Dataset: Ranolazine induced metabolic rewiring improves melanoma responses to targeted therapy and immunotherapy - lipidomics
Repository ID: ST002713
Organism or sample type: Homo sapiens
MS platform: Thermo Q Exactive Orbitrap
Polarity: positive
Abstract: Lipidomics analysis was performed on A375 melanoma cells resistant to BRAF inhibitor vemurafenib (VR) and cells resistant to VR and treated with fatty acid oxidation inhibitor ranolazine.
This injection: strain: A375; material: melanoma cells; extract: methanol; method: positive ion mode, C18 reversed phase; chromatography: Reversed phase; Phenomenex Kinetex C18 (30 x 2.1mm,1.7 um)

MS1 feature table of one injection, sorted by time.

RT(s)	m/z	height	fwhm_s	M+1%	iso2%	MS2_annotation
19	386.8950	3.2e5	5	-	-
21	359.1486	1.6e8	8	22	3	C20H23O6+
21	417.2017	7.2e7	11	24	3
21	376.1753	6.7e7	8	21	3	C20H26NO6+
21	341.1382	8.0e6	8	21	3	C20H21O5+
21	253.1068	7.5e6	8	14	-	C13H17O5+
21	463.1334	3.9e6	6	27	-
21	267.0862	3.4e6	8	16	-	C13H15O6+
21	251.0912	2.7e6	8	-	-	C13H15O5+
21	147.0651	2.6e6	8	-	-	C6H11O4+
21	262.9068	2.0e6	16	-	-
21	439.0890	1.5e6	7	24	28
21	249.0756	9.3e5	7	-	-
21	244.8962	6.4e5	16	-	-
21	235.0964	4.4e5	7	-	-
21	300.8626	3.8e5	10	-	-
23	446.2535	1.7e6	10	28	-
23	404.2069	9.4e5	11	24	-
23	390.1911	6.0e5	11	24	-	C21H28NO6+
23	417.1782	3.8e5	7	-	-
24	432.2386	4.5e5	10	-	-
34	154.1204	7.8e5	23	-	-
34	140.1048	7.4e5	24	7	-
38	158.1655	3.2e5	31	-	-	C8H20N3+
41	490.0807	3.9e6	9	26	36
59	505.2343	1.5e6	6	34	6
59	447.1811	4.3e5	6	26	-
84	355.2849	1.8e6	8	23	2
84	373.2956	3.4e5	8	23	-
90	496.3408	2.1e6	9	27	5	LPC 16:0, C24H50NO7P [M+H]+
90	526.3153	5.3e5	7	29	37
90	583.3255	4.7e5	5	29	-
94	522.3567	1.5e6	9	29	6	LPC 18:1, C26H52NO7P [M+H]+
97	325.2356	1.9e6	5	18	-
97	480.3098	5.8e5	8	33	6
98	285.2430	1.3e6	5	18	-	C17H33O3+
98	303.2536	7.3e5	5	19	-	MG 14:0, C17H34O4 [M+H]+
98	422.3121	5.2e5	10	21	-
101	438.2989	5.8e5	7	24	-
108	524.3725	7.3e5	5	31	-	LPC 18:0, C26H54NO7P [M+H]+
